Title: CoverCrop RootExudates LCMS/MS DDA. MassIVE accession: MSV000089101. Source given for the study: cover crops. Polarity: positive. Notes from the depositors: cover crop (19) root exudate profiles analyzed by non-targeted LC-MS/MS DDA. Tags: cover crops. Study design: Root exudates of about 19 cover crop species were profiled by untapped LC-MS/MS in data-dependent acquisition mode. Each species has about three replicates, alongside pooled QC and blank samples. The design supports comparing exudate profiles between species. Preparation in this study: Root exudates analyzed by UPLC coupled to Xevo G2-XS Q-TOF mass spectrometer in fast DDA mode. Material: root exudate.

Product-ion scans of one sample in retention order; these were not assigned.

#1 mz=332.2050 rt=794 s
91.056	41
107.060	90
119.090	73
159.075	39
177.087	39
223.136	41
235.128	49
240.277	100
243.218	53
261.146	53
275.154	47
276.181	37
304.111	39
318.227	39

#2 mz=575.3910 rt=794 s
109.069	24
109.101	20
133.090	25
177.112	18
185.118	19
195.107	42
198.107	20
259.122	35
297.191	42
417.503	22
473.336	19
476.798	100
487.396	37
557.262	20

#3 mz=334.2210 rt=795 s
91.062	56
154.061	38
161.132	36
187.149	44
192.177	45
205.117	56
208.121	38
218.122	38
232.208	42
233.130	44
235.142	60
249.156	49
276.238	100
290.194	56

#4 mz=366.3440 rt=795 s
109.102	2
116.107	2
150.066	1
171.191	2
235.136	2
265.065	2
265.137	2
266.190	3
284.295	100
285.298	27
286.303	2
293.120	2
293.132	2
307.761	3

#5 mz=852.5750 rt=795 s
183.129	6
223.072	5
339.870	5
370.309	5
372.107	5
381.183	5
558.962	6
579.465	5
678.204	5
695.238	5
709.465	6
711.515	5
780.463	8
852.571	100

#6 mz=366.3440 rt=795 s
88.074	1
284.295	100
285.300	16

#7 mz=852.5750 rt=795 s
154.994	4
175.130	3
253.197	3
312.264	3
446.108	3
504.115	4
520.360	4
561.920	5
579.457	5
597.470	3
603.302	3
767.515	3
789.535	10
852.584	100

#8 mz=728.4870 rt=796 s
117.096	1
193.105	1
404.190	1
417.224	1
513.225	1
552.066	1
576.235	1
615.463	1
620.407	1
722.647	1
728.494	100

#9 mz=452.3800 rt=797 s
100.083	7
111.048	4
128.069	25
128.077	27
137.066	6
182.162	6
183.165	7
210.152	100
211.150	8
228.155	5
245.226	4
359.189	6
371.153	7
434.407	5

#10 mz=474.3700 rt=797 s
193.135	43
202.122	45
213.076	100
223.142	49
293.208	51
341.028	51
384.166	53
390.683	40
432.407	81
435.124	42
435.269	45
440.319	45
448.266	62
456.019	42

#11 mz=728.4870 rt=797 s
59.048	1
59.052	1
224.996	1
239.005	1
258.189	1
491.374	1
527.375	1
600.752	1
657.507	1
675.661	1
687.313	1
716.855	1
721.339	1
728.496	100

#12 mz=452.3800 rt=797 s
91.079	6
101.088	6
111.046	19
128.071	51
137.101	7
182.155	15
210.149	100
210.163	18
211.159	9
216.913	5
228.157	6
295.158	4
330.861	5
434.312	4

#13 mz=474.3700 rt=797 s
173.131	55
250.145	43
256.087	41
274.143	41
300.905	45
303.157	100
305.131	45
305.156	43
351.297	41
359.304	48
363.187	55
375.248	55
434.428	98
456.279	45

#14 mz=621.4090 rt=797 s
197.075	36
283.963	37
337.100	51
338.186	42
447.351	42
452.279	34
453.212	53
495.945	32
537.429	37
547.457	39
603.406	100
604.501	56

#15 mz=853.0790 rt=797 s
133.062	2
149.052	3
215.149	2
371.094	2
429.102	2
430.096	2
528.368	2
564.344	3
632.458	2
650.426	2
773.029	2
807.515	3
830.013	2
853.079	100

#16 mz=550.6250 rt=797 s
81.077	6
154.126	7
159.134	6
178.123	8
210.153	6
241.138	8
277.103	6
307.273	10
314.193	13
415.305	6
419.868	9
430.256	8
445.336	11
550.628	100

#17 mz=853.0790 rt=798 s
165.112	5
223.068	3
274.090	5
355.252	5
357.075	5
426.225	4
430.080	4
499.286	4
576.752	11
600.434	6
667.478	4
732.507	5
744.513	7
853.076	100

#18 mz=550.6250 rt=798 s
115.079	8
115.111	9
208.150	6
239.233	9
276.159	7
299.312	6
321.205	12
339.288	7
365.100	5
388.227	10
411.363	8
509.334	8
516.501	6
550.632	100

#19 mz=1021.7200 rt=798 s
173.111	1
272.180	2
416.199	2
536.439	2
551.351	2
603.339	1
701.337	2
707.215	2
728.494	4
776.064	2
825.562	3
826.510	1
938.967	2
1021.712	100

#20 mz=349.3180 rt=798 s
69.068	38
81.073	27
82.078	31
83.087	57
85.105	24
93.074	33
95.086	55
96.096	32
97.102	63
111.080	20
121.106	100
123.112	17
248.107	18
263.127	27

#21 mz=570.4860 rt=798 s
163.150	18
262.251	26
262.263	16
263.262	33
268.261	18
272.264	18
280.257	22
280.268	27
298.279	21
371.231	31
534.493	19
552.499	100
552.515	55
553.527	24

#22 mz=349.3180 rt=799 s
69.035	48
81.070	64
81.074	83
96.094	57
97.096	45
97.103	71
107.088	85
121.101	52
123.121	45
135.117	52
192.053	81
233.163	80
261.264	100
334.178	75

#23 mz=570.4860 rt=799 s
107.088	13
189.165	10
251.257	9
262.251	20
262.261	13
263.236	11
280.261	17
280.271	9
281.258	7
298.276	24
404.234	7
525.290	10
552.501	100
553.505	39

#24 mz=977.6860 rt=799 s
265.021	1
457.201	1
635.477	1
740.049	1
879.766	1
895.594	1
959.679	1
977.675	100

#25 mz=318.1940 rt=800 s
79.044	58
107.063	49
123.086	44
124.093	42
132.088	35
136.111	37
149.091	35
162.048	100
174.119	35
176.053	100
189.022	42
246.132	82
289.170	42
289.205	54

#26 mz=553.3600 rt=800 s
113.135	93
141.128	84
144.105	53
167.083	60
223.054	63
239.163	63
261.037	51
282.282	91
285.234	49
297.297	53
355.074	53
427.322	100
462.298	65
551.671	56

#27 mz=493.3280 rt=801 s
127.116	6
167.065	7
169.167	7
185.155	5
276.143	7
327.253	100
328.265	10
349.243	5
389.351	5
413.328	6
422.315	6
448.416	12
453.369	10
459.087	6

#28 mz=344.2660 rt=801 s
67.052	43
88.020	100
116.073	52
123.079	64
148.073	45
175.087	45
198.088	52
201.080	98
219.104	77
229.193	45
261.159	55
273.209	73
275.148	84
315.214	57

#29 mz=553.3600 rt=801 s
107.087	28
118.968	28
130.043	45
133.062	30
221.144	30
222.186	30
237.213	30
265.082	46
305.068	39
327.199	49
347.329	30
367.961	100
394.210	32
493.311	65

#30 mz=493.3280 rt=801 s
234.147	3
255.031	3
296.157	3
299.268	3
301.224	4
316.139	6
327.260	100
328.243	3
328.260	6
349.256	4
350.236	4
412.247	7
421.349	3
489.264	4

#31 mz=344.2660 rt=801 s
81.071	52
113.093	83
121.034	87
123.079	65
135.123	55
174.068	52
203.153	50
207.132	52
225.119	52
258.191	70
273.195	60
311.233	62
315.196	65
338.190	100

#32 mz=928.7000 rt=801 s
227.202	37
227.215	6
228.205	1
271.141	2
558.666	1
605.870	1
614.977	1
616.845	2
830.744	1
869.524	1
899.321	3
907.153	1
912.641	1
928.695	100

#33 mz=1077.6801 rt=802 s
173.151	100
291.201	41
615.589	59
755.607	57
804.282	72
821.631	59
995.969	50
1040.432	46

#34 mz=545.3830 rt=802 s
95.093	36
133.089	51
191.154	44
227.129	35
249.193	36
295.180	100
321.172	35
327.267	51
342.076	40
367.047	40
376.343	56
486.207	36
504.477	38
505.395	36

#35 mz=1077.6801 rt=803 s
57.051	31
115.112	35
173.153	40
217.182	40
231.202	41
578.844	31
647.342	100
717.241	78
765.186	59
914.444	26
976.605	37
985.671	28
1068.649	46

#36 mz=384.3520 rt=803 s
69.036	100
107.079	45
112.129	71
121.097	41
125.138	47
135.114	39
160.991	39
177.026	39
211.883	47
248.178	53
289.281	51
338.141	39
343.226	53
348.358	39

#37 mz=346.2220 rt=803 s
71.085	46
88.033	52
95.083	38
164.136	44
193.105	38
226.161	69
265.167	48
269.053	60
276.101	42
289.181	100
302.181	38
329.281	42
346.217	38

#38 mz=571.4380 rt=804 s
89.061	75
133.089	24
134.091	25
177.030	43
181.044	23
199.150	26
239.148	25
245.225	23
359.168	51
460.341	25
516.303	32
531.041	31
533.441	27
571.435	100

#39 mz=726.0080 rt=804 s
99.089	22
117.089	70
117.102	24
157.102	92
175.131	35
175.141	30
186.122	100
206.136	20
215.142	38
244.165	35
291.223	21
389.262	32
505.350	29
685.448	25

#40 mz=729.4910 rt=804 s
164.008	1
176.113	2
261.853	2
275.235	2
325.347	2
331.248	1
461.296	3
467.333	1
489.136	1
491.358	1
574.491	1
654.972	3
702.468	1
729.500	100

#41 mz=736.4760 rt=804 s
175.136	53
180.043	38
292.217	89
297.276	35
354.211	50
469.533	50
476.319	64
524.393	100
568.446	30
592.381	42
595.488	35
623.234	35
689.983	30
695.354	32

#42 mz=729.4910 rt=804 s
98.062	49
155.187	100
216.141	67
410.407	53
449.460	58
475.479	60
621.352	56
629.317	79
686.528	56
688.310	100
696.329	60
711.494	77
712.504	51
716.270	51

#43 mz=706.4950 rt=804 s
87.046	16
108.084	17
117.099	43
137.107	27
149.127	11
175.135	19
201.125	12
257.197	16
357.078	16
621.419	12
663.476	44
671.481	16
674.090	12
706.500	100

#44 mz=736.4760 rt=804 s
59.054	6
115.075	6
222.119	5
239.106	9
245.088	5
256.123	7
270.715	5
291.205	4
407.317	5
456.431	6
610.426	7
614.763	5
713.795	6
736.475	100

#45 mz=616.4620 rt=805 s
133.093	8
134.093	6
166.119	6
203.187	6
217.081	9
243.136	31
279.217	8
327.247	33
327.259	100
328.250	18
398.247	8
402.276	10
438.262	6
575.447	13

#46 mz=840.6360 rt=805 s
100.115	2
227.201	100
228.202	8
379.339	2
447.333	2
448.312	3
552.523	6
600.217	2
641.456	2
680.655	2
777.507	2
781.473	3
797.736	2
825.298	2

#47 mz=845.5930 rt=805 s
231.164	1
409.335	1
464.358	1
509.115	1
540.585	1
563.657	1
600.360	1
635.814	1
660.502	1
765.688	1
799.569	1
818.485	1
827.499	1
845.593	100

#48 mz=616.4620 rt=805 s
73.025	8
177.110	9
201.108	21
279.149	12
327.247	93
327.261	100
328.253	14
410.230	9
543.785	9
559.434	8
577.376	9
598.379	9
598.405	13
598.494	12

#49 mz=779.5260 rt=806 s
101.118	14
109.106	16
233.020	5
388.332	8
548.308	9
548.552	5
580.321	5
612.454	5
707.740	7
721.475	5
723.399	4
733.429	5
765.676	5
779.537	100

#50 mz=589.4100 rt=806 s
112.119	61
190.073	86
218.158	58
246.307	69
251.186	67
277.204	61
295.234	58
303.162	94
306.210	83
363.332	56
383.330	67
562.250	100
572.297	67
572.323	75

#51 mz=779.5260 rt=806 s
131.072	5
285.135	5
312.770	5
416.299	5
480.329	6
553.451	5
573.374	6
665.012	5
669.851	11
710.020	5
742.869	6
745.408	8
770.664	5
779.530	100

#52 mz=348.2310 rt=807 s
124.087	26
213.140	32
217.018	28
237.165	28
260.128	31
265.249	28
278.169	32
278.181	28
288.189	57
291.154	33
304.024	31
320.229	47
331.194	43
348.229	100

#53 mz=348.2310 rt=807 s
120.092	29
123.085	29
130.075	51
135.082	25
205.085	39
205.114	40
220.114	30
237.162	27
288.155	29
291.169	34
302.248	26
305.181	100
321.201	34
331.125	26

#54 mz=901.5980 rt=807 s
159.096	74
174.123	74
248.256	89
455.315	100
547.326	89
582.780	67
655.154	78
672.455	70
833.492	96
839.644	74
867.672	85
872.191	67
887.352	70
897.624	96

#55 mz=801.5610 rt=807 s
100.080	2
173.116	2
228.094	1
243.154	1
267.157	2
270.021	1
289.208	1
461.693	1
479.286	1
492.401	1
542.513	1
601.382	1
759.264	1
801.569	100

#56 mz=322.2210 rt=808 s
99.052	61
102.064	42
124.085	38
127.081	34
151.078	55
209.079	49
210.122	59
234.082	41
234.131	76
242.167	35
281.054	38
281.063	51
307.232	100
307.245	59

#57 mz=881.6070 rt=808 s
126.131	36
182.121	51
249.185	35
267.211	44
291.214	33
340.719	26
373.135	33
389.255	44
411.295	45
484.300	26
514.282	24
746.557	74
850.514	33
853.584	100

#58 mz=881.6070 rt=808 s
186.123	14
295.230	11
326.230	9
396.253	8
407.176	9
445.345	8
513.372	12
541.478	11
563.474	8
608.494	8
672.470	11
811.468	9
865.097	10
881.619	100

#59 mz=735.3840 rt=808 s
155.005	8
169.130	2
346.074	1
370.233	1
480.392	3
564.324	3
573.463	2
614.872	1
616.420	2
655.404	2
676.477	3
694.959	1
694.992	2
735.393	100

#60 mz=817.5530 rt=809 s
87.079	4
105.075	5
133.101	5
293.211	10
327.253	9
328.251	5
401.232	5
437.344	7
456.319	7
549.356	4
701.564	8
776.483	6
800.542	11
817.552	100
